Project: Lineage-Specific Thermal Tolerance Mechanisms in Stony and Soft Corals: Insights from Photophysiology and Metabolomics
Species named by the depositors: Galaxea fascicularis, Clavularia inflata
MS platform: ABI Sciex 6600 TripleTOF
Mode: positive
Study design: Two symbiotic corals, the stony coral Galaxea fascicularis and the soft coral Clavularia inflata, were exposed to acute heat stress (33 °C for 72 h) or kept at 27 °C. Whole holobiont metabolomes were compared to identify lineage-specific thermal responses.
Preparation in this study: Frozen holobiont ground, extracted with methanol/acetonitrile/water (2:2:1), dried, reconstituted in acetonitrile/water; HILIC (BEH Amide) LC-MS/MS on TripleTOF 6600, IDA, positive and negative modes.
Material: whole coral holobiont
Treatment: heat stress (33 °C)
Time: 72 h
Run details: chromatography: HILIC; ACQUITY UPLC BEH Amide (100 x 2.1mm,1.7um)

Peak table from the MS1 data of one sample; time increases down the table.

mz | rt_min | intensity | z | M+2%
267.211 | 3.09 | 9.0e5 | - | -
331.191 | 3.09 | 8.9e5 | - | -
131.086 | 3.09 | 8.8e5 | - | -
107.086 | 3.09 | 8.5e5 | - | -
225.164 | 3.09 | 8.4e5 | - | -
514.374 | 3.10 | 1.0e7 | 1 | -
493.237 | 3.10 | 4.7e6 | 1 | -
85.029 | 3.10 | 2.3e6 | - | -
553.259 | 3.10 | 2.2e6 | 1 | -
475.226 | 3.10 | 1.7e6 | - | -
161.045 | 3.10 | 1.3e6 | - | -
215.053 | 3.10 | 9.2e5 | - | -
294.316 | 3.11 | 2.8e6 | 1 | -
488.312 | 3.11 | 2.5e6 | - | -
524.276 | 3.11 | 1.5e6 | - | -
312.326 | 3.11 | 1.0e6 | - | -
448.319 | 3.11 | 9.0e5 | - | -
526.272 | 3.11 | 8.8e5 | - | -
525.278 | 3.11 | 8.4e5 | - | -
504.276 | 3.11 | 8.1e5 | - | -
144.982 | 3.12 | 4.7e6 | - | -
512.359 | 3.12 | 4.3e6 | 1 | -
446.348 | 3.12 | 3.7e6 | 1 | -
146.980 | 3.12 | 2.1e6 | - | -
434.247 | 3.12 | 1.2e6 | - | -
627.536 | 3.12 | 1.1e6 | - | -
510.343 | 3.13 | 8.6e6 | 1 | -
452.314 | 3.13 | 7.5e6 | 1 | -
340.248 | 3.13 | 4.7e6 | 1 | -
665.267 | 3.13 | 1.9e6 | - | -
442.354 | 3.13 | 1.5e6 | - | -
679.282 | 3.13 | 1.4e6 | - | -
797.625 | 3.13 | 1.4e6 | - | -
488.359 | 3.13 | 1.2e6 | - | -
422.236 | 3.13 | 9.8e5 | - | -
361.274 | 3.13 | 8.9e5 | - | -
782.608 | 3.13 | 8.1e5 | - | -
544.340 | 3.14 | 8.9e6 | 1 | 13
141.006 | 3.14 | 4.1e6 | - | -
129.066 | 3.14 | 2.3e6 | - | -
801.607 | 3.14 | 2.0e6 | 1 | -
204.087 | 3.14 | 1.6e6 | - | -
553.332 | 3.14 | 1.6e6 | - | -
406.259 | 3.14 | 1.5e6 | - | -
252.904 | 3.14 | 1.5e6 | - | -
159.017 | 3.14 | 1.4e6 | - | -
250.907 | 3.14 | 1.2e6 | - | -
140.093 | 3.14 | 1.1e6 | - | -
183.117 | 3.14 | 1.1e6 | - | -
211.148 | 3.14 | 9.2e5 | - | -
654.568 | 3.14 | 8.9e5 | - | -
152.082 | 3.14 | 8.8e5 | - | -
768.592 | 3.14 | 8.2e5 | - | -
349.274 | 3.14 | 7.9e5 | - | -
524.372 | 3.15 | 1.0e7 | 1 | 6
438.298 | 3.15 | 2.3e6 | - | -
143.004 | 3.15 | 1.9e6 | - | -
538.424 | 3.15 | 1.4e6 | - | -
440.338 | 3.15 | 1.1e6 | 1 | -
113.046 | 3.15 | 8.8e5 | - | -
576.354 | 3.16 | 7.4e6 | 1 | -
522.356 | 3.16 | 6.2e6 | 1 | -
542.325 | 3.16 | 2.3e6 | 1 | -
444.369 | 3.16 | 2.1e6 | 1 | -
275.074 | 3.16 | 1.7e6 | - | -
99.067 | 3.16 | 1.4e6 | - | -
166.098 | 3.16 | 8.7e5 | - | -
610.432 | 3.18 | 4.5e6 | 1 | -
532.510 | 3.18 | 1.6e6 | 1 | -
430.354 | 3.18 | 1.5e6 | 1 | -
657.534 | 3.18 | 1.5e6 | - | -
438.322 | 3.18 | 1.5e6 | - | -
127.073 | 3.18 | 1.3e6 | - | -
185.082 | 3.18 | 1.1e6 | - | -
152.071 | 3.18 | 8.8e5 | - | -
520.340 | 3.19 | 7.6e6 | 1 | -
524.408 | 3.19 | 3.0e6 | 1 | -
299.160 | 3.19 | 2.9e6 | - | -
462.343 | 3.19 | 2.7e6 | - | -
480.331 | 3.19 | 2.0e6 | - | -
81.045 | 3.19 | 1.1e6 | - | -
165.114 | 3.19 | 1.0e6 | - | -
124.087 | 3.20 | 5.1e6 | 1 | -
516.309 | 3.20 | 1.7e6 | - | -
166.072 | 3.20 | 1.7e6 | - | -
216.124 | 3.20 | 1.5e6 | - | -
177.114 | 3.20 | 1.2e6 | - | -
665.499 | 3.20 | 1.2e6 | - | -
436.306 | 3.20 | 8.7e5 | - | -
431.338 | 3.21 | 1.2e7 | 1 | -
518.494 | 3.21 | 1.2e7 | 1 | 7
643.518 | 3.21 | 1.1e7 | 1 | 9
428.337 | 3.21 | 8.6e6 | 1 | -
522.392 | 3.21 | 7.2e6 | 1 | -
532.374 | 3.21 | 4.3e6 | 1 | -
126.066 | 3.21 | 3.0e6 | - | -
625.507 | 3.21 | 2.8e6 | 1 | -
500.483 | 3.21 | 2.8e6 | 1 | -
592.383 | 3.21 | 2.5e6 | 1 | -
156.150 | 3.21 | 2.0e6 | - | -
433.270 | 3.21 | 1.7e6 | - | -
165.088 | 3.21 | 1.0e6 | - | -
695.325 | 3.21 | 9.2e5 | 1 | -
478.366 | 3.21 | 8.7e5 | - | -
526.293 | 3.21 | 8.4e5 | - | -
180.102 | 3.22 | 7.0e6 | - | -
416.337 | 3.22 | 7.0e6 | 1 | -
198.124 | 3.22 | 3.0e6 | - | -
504.478 | 3.22 | 1.4e6 | - | -
629.502 | 3.22 | 1.0e6 | - | -
610.360 | 3.22 | 9.5e5 | 1 | -
176.082 | 3.22 | 8.0e5 | - | -
628.443 | 3.23 | 3.9e6 | 1 | -
175.079 | 3.23 | 1.3e6 | - | -
508.377 | 3.23 | 1.1e6 | - | -
361.274 | 3.23 | 1.0e6 | - | -
494.325 | 3.23 | 9.9e5 | - | -
115.050 | 3.23 | 9.2e5 | - | -
417.173 | 3.23 | 9.1e5 | - | -
244.118 | 3.23 | 8.3e5 | - | -
489.344 | 3.24 | 1.1e7 | 1 | -
582.401 | 3.24 | 7.5e6 | 1 | -
206.102 | 3.24 | 7.5e6 | 1 | -
414.322 | 3.24 | 4.2e6 | 1 | -
412.306 | 3.24 | 3.9e6 | 1 | -
201.114 | 3.24 | 1.0e6 | - | -
177.051 | 3.24 | 8.4e5 | - | -
450.335 | 3.25 | 1.0e7 | 1 | -
432.324 | 3.25 | 3.9e6 | 1 | -
194.118 | 3.25 | 2.3e6 | - | -
538.374 | 3.25 | 2.2e6 | 1 | -
116.107 | 3.25 | 1.1e6 | - | -
100.112 | 3.26 | 9.7e6 | 1 | -
480.309 | 3.26 | 2.2e6 | - | -
158.118 | 3.26 | 1.8e6 | - | -
462.321 | 3.26 | 1.3e6 | - | -
494.361 | 3.26 | 1.1e6 | - | -
298.274 | 3.26 | 1.0e6 | - | -
214.109 | 3.26 | 9.0e5 | - | -
312.217 | 3.28 | 1.3e7 | 1 | -
266.211 | 3.28 | 1.8e6 | - | -
200.053 | 3.28 | 9.8e5 | - | -
171.113 | 3.28 | 9.7e5 | - | -
597.272 | 3.28 | 9.4e5 | - | -
410.290 | 3.29 | 3.2e6 | 1 | -
608.344 | 3.29 | 8.4e5 | - | -
144.081 | 3.30 | 2.5e6 | - | -
429.267 | 3.30 | 1.9e6 | - | -
454.294 | 3.30 | 1.6e6 | - | -
441.406 | 3.30 | 1.1e6 | - | -
182.027 | 3.30 | 8.7e5 | - | -
97.040 | 3.30 | 8.6e5 | - | -
132.102 | 3.31 | 1.0e7 | 1 | -
189.114 | 3.31 | 1.1e6 | - | -
413.236 | 3.31 | 9.1e5 | - | -
609.310 | 3.31 | 9.1e5 | - | -
427.390 | 3.32 | 1.1e7 | 1 | -
600.411 | 3.32 | 4.3e6 | 1 | -
400.306 | 3.32 | 3.0e6 | 1 | -
256.166 | 3.32 | 2.3e6 | - | -
454.330 | 3.32 | 2.1e6 | - | -
673.529 | 3.32 | 2.0e6 | 1 | -
201.088 | 3.32 | 1.8e6 | - | -
548.504 | 3.32 | 1.4e6 | 1 | -
150.103 | 3.32 | 1.3e6 | - | -
178.134 | 3.33 | 1.1e7 | 1 | -
594.364 | 3.33 | 8.1e6 | 1 | 9
349.285 | 3.33 | 2.2e6 | 1 | -
554.369 | 3.33 | 1.0e6 | - | -
141.102 | 3.34 | 7.4e6 | 1 | -
659.513 | 3.34 | 4.5e6 | 1 | -
534.489 | 3.34 | 3.8e6 | 1 | -
74.097 | 3.34 | 3.0e6 | - | -
415.158 | 3.34 | 1.4e6 | 1 | -
516.478 | 3.34 | 1.0e6 | - | -
641.503 | 3.34 | 1.0e6 | - | -
98.060 | 3.34 | 9.0e5 | - | -
556.385 | 3.34 | 8.2e5 | - | -
413.374 | 3.35 | 4.1e6 | 1 | -
166.087 | 3.35 | 2.2e6 | - | -
440.314 | 3.35 | 9.4e5 | - | -
115.123 | 3.36 | 1.5e6 | - | -
508.291 | 3.36 | 1.5e6 | - | -
401.290 | 3.36 | 1.3e6 | - | -
258.145 | 3.38 | 4.0e6 | - | -
402.322 | 3.38 | 2.4e6 | - | -
413.272 | 3.38 | 1.7e6 | - | -
399.358 | 3.39 | 1.1e7 | 1 | -
386.290 | 3.39 | 8.1e6 | 1 | -
388.306 | 3.39 | 5.9e6 | 1 | -
174.113 | 3.39 | 1.8e6 | - | -
85.051 | 3.39 | 1.1e6 | - | -
130.050 | 3.39 | 9.8e5 | - | -
447.333 | 3.40 | 5.6e6 | 1 | -
174.149 | 3.40 | 4.1e6 | 1 | -
240.035 | 3.40 | 1.5e6 | - | -
256.013 | 3.40 | 1.3e6 | - | -
224.041 | 3.40 | 1.2e6 | - | -
240.018 | 3.40 | 1.0e6 | - | -
88.112 | 3.41 | 1.2e7 | 1 | -
398.290 | 3.41 | 3.8e6 | 1 | -
592.349 | 3.41 | 2.9e6 | 1 | -
397.241 | 3.41 | 8.7e5 | - | -
289.196 | 3.41 | 8.1e5 | - | -
968.659 | 3.42 | 3.2e6 | 1 | -
382.343 | 3.43 | 2.4e6 | 1 | -
496.237 | 3.43 | 1.4e6 | - | -
954.644 | 3.43 | 1.1e6 | 1 | -
198.975 | 3.43 | 1.0e6 | - | -
200.973 | 3.43 | 8.8e5 | - | -
384.275 | 3.44 | 5.7e6 | 1 | -
940.628 | 3.44 | 3.2e6 | 1 | -
436.215 | 3.44 | 2.6e6 | 1 | -
382.259 | 3.44 | 1.7e6 | - | -
459.261 | 3.44 | 1.0e6 | - | -
256.166 | 3.45 | 1.1e7 | 1 | -
434.340 | 3.45 | 6.2e6 | 1 | -
468.822 | 3.45 | 2.8e6 | 2 | -
452.350 | 3.45 | 1.1e6 | - | -
103.050 | 3.45 | 1.0e6 | - | -
239.139 | 3.45 | 9.5e5 | - | -
482.348 | 3.46 | 1.9e6 | 1 | -
232.039 | 3.46 | 1.1e6 | - | -
400.342 | 3.46 | 9.6e5 | - | -
305.318 | 3.46 | 9.0e5 | - | -
160.108 | 3.47 | 2.1e6 | - | -
745.330 | 3.47 | 2.0e6 | 1 | -
218.150 | 3.47 | 1.3e6 | - | -
461.813 | 3.47 | 8.6e5 | - | -
455.189 | 3.49 | 5.2e6 | 1 | -
250.080 | 3.49 | 2.8e6 | - | -
420.324 | 3.49 | 1.2e6 | - | -
266.054 | 3.49 | 1.1e6 | - | -
228.098 | 3.49 | 1.1e6 | - | -
133.032 | 3.49 | 8.0e5 | - | -
192.105 | 3.50 | 8.5e6 | 1 | -
739.474 | 3.51 | 3.3e6 | 2 | -
242.150 | 3.51 | 1.6e6 | - | -
460.824 | 3.51 | 1.3e6 | 2 | -
750.463 | 3.51 | 1.2e6 | 2 | -
403.285 | 3.51 | 9.6e5 | - | -
406.308 | 3.51 | 8.0e5 | - | -
152.071 | 3.52 | 4.9e6 | - | -
843.420 | 3.52 | 9.8e5 | 1 | -
274.202 | 3.52 | 8.1e5 | - | -
372.275 | 3.53 | 1.4e6 | - | -
216.079 | 3.53 | 9.9e5 | - | -
674.427 | 3.53 | 8.7e5 | - | -
101.108 | 3.54 | 9.4e5 | - | -
746.482 | 3.54 | 9.0e5 | 2 | -
666.456 | 3.55 | 3.7e6 | 2 | -
452.809 | 3.55 | 3.2e6 | 2 | -
677.446 | 3.55 | 1.3e6 | 2 | -
610.359 | 3.55 | 1.2e6 | 1 | -
199.098 | 3.55 | 1.0e6 | - | -
178.109 | 3.55 | 1.0e6 | - | -
177.066 | 3.56 | 3.8e6 | - | -
444.811 | 3.56 | 3.0e6 | 2 | -
220.013 | 3.56 | 2.9e6 | - | -
723.356 | 3.56 | 2.7e6 | - | -
235.990 | 3.56 | 2.1e6 | - | -
261.039 | 3.56 | 2.1e6 | - | -
377.269 | 3.56 | 1.5e6 | - | -
238.023 | 3.56 | 1.3e6 | - | -
334.995 | 3.56 | 1.3e6 | - | -
102.055 | 3.56 | 1.1e6 | - | -
84.045 | 3.56 | 1.1e6 | - | -
356.977 | 3.56 | 8.8e5 | - | -
372.127 | 3.56 | 7.9e5 | - | -
126.078 | 3.57 | 5.9e6 | - | -
428.301 | 3.57 | 1.8e6 | - | -
456.260 | 3.57 | 1.6e6 | - | -
701.373 | 3.57 | 8.7e5 | - | -
437.803 | 3.57 | 8.4e5 | - | -
116.107 | 3.59 | 7.2e6 | 1 | -
159.092 | 3.59 | 1.7e6 | - | -
172.108 | 3.59 | 9.7e5 | - | -
677.373 | 3.59 | 9.2e5 | 1 | -
126.103 | 3.59 | 8.7e5 | - | -
101.060 | 3.60 | 3.5e6 | - | -
360.275 | 3.60 | 2.1e6 | - | -
471.416 | 3.60 | 1.9e6 | - | -
600.412 | 3.60 | 1.2e6 | - | -
382.343 | 3.61 | 2.4e6 | 1 | -
469.400 | 3.61 | 1.5e6 | - | -
128.082 | 3.61 | 9.8e5 | - | -
313.274 | 3.61 | 8.2e5 | - | -
283.129 | 3.61 | 8.0e5 | - | -
695.326 | 3.62 | 8.0e6 | 1 | -
457.400 | 3.62 | 7.0e6 | 1 | -
349.237 | 3.62 | 5.3e6 | 1 | -
175.071 | 3.62 | 5.2e6 | 1 | -
690.370 | 3.62 | 3.0e6 | 1 | -
257.190 | 3.62 | 1.8e6 | - | -
241.195 | 3.62 | 1.5e6 | - | -
353.270 | 3.62 | 1.2e6 | - | -
711.298 | 3.62 | 1.0e6 | - | -
203.103 | 3.62 | 8.0e5 | - | -
351.253 | 3.63 | 1.2e7 | 1 | -
566.382 | 3.63 | 9.8e6 | 1 | -
198.080 | 3.63 | 7.0e6 | 1 | 7
692.386 | 3.63 | 4.5e6 | 1 | 21
594.364 | 3.63 | 4.0e6 | 1 | -
160.097 | 3.63 | 3.5e6 | - | -
259.206 | 3.63 | 3.5e6 | - | -
100.076 | 3.63 | 3.3e6 | - | -
231.048 | 3.63 | 2.4e6 | - | -
467.385 | 3.63 | 2.4e6 | 1 | -
713.314 | 3.63 | 2.1e6 | - | -
214.053 | 3.63 | 1.3e6 | - | -
258.145 | 3.64 | 8.3e6 | 1 | -
199.071 | 3.64 | 2.2e6 | 1 | -
131.129 | 3.64 | 1.4e6 | - | -
135.015 | 3.64 | 9.7e5 | - | -
169.134 | 3.64 | 8.1e5 | - | -
425.374 | 3.65 | 7.8e6 | 1 | -
525.375 | 3.65 | 3.9e6 | 1 | -
407.363 | 3.65 | 1.7e6 | - | -
118.086 | 3.65 | 1.4e6 | - | -
96.045 | 3.65 | 1.3e6 | - | -
541.353 | 3.65 | 9.8e5 | - | -
441.369 | 3.66 | 4.4e6 | 1 | -
552.367 | 3.66 | 2.8e6 | - | -
183.076 | 3.66 | 9.2e5 | - | -
176.128 | 3.67 | 1.1e7 | 1 | -
225.123 | 3.67 | 2.0e6 | - | -
411.358 | 3.67 | 1.6e6 | - | -
180.102 | 3.67 | 1.1e6 | - | -
464.358 | 3.68 | 1.0e7 | 1 | -
538.351 | 3.68 | 3.2e6 | 1 | -
209.084 | 3.70 | 3.2e6 | - | -
275.061 | 3.70 | 3.1e6 | 1 | -
85.029 | 3.70 | 2.2e6 | - | -
218.118 | 3.70 | 1.2e6 | - | -
397.343 | 3.71 | 6.0e6 | 1 | -
160.037 | 3.71 | 3.8e6 | - | -
94.065 | 3.71 | 2.3e6 | - | -
437.335 | 3.71 | 2.1e6 | - | -
158.129 | 3.71 | 1.5e6 | - | -
379.332 | 3.71 | 1.4e6 | - | -
116.047 | 3.71 | 1.2e6 | - | -
176.011 | 3.71 | 1.0e6 | - | -
196.108 | 3.71 | 1.0e6 | - | -
497.344 | 3.72 | 3.3e6 | 1 | -
207.149 | 3.72 | 1.4e6 | - | -
209.092 | 3.72 | 1.3e6 | - | -
513.322 | 3.72 | 9.1e5 | - | -
172.097 | 3.73 | 1.1e7 | 1 | -
190.123 | 3.73 | 2.1e6 | - | -
201.160 | 3.73 | 1.1e6 | - | -
413.338 | 3.73 | 1.1e6 | - | -
158.093 | 3.74 | 2.2e6 | - | -
123.067 | 3.74 | 1.3e6 | - | -
291.070 | 3.74 | 1.0e6 | - | -
401.337 | 3.75 | 1.1e7 | 1 | -
337.095 | 3.75 | 6.3e6 | 1 | -
190.108 | 3.75 | 3.7e6 | - | -
137.046 | 3.75 | 3.1e6 | - | -
247.167 | 3.75 | 2.1e6 | - | -
694.466 | 3.75 | 1.3e6 | 1 | -
140.082 | 3.75 | 1.0e6 | - | -
383.327 | 3.75 | 8.5e5 | - | -
121.065 | 3.76 | 8.5e6 | - | -
451.175 | 3.76 | 1.8e6 | - | -
216.098 | 3.76 | 1.1e6 | - | -
138.091 | 3.76 | 1.1e6 | - | -
164.082 | 3.76 | 9.7e5 | - | -
402.285 | 3.77 | 1.9e6 | - | -
98.976 | 3.78 | 8.8e6 | - | -
162.113 | 3.78 | 5.1e6 | - | -
152.057 | 3.79 | 6.1e6 | 1 | -
162.058 | 3.79 | 2.7e6 | 1 | -
304.132 | 3.79 | 1.6e6 | - | -
174.039 | 3.79 | 1.5e6 | - | -
859.414 | 3.79 | 8.3e5 | 1 | -
100.112 | 3.81 | 4.1e6 | - | -
250.166 | 3.81 | 1.6e6 | - | -
132.066 | 3.81 | 1.1e6 | - | -
182.115 | 3.81 | 1.1e6 | - | -
204.102 | 3.82 | 9.3e5 | - | -
666.435 | 3.83 | 3.9e6 | 1 | -
400.270 | 3.83 | 1.2e6 | - | -
168.077 | 3.83 | 9.4e5 | - | -
113.060 | 3.84 | 3.6e6 | - | -
125.082 | 3.84 | 2.4e6 | - | -
407.716 | 3.84 | 1.8e6 | 2 | -
406.716 | 3.84 | 1.6e6 | 2 | -
71.049 | 3.84 | 8.6e5 | - | -
103.039 | 3.85 | 3.7e6 | - | -
71.013 | 3.85 | 2.0e6 | - | -
99.044 | 3.85 | 1.8e6 | - | -
184.064 | 3.86 | 1.0e7 | 1 | -
366.194 | 3.86 | 4.4e6 | - | -
265.155 | 3.86 | 3.1e6 | - | -
796.621 | 3.86 | 3.0e6 | - | -
188.128 | 3.86 | 2.6e6 | - | -
304.175 | 3.86 | 1.4e6 | - | -
297.129 | 3.86 | 1.1e6 | - | -
274.114 | 3.86 | 1.0e6 | - | -
80.050 | 3.86 | 9.6e5 | - | -
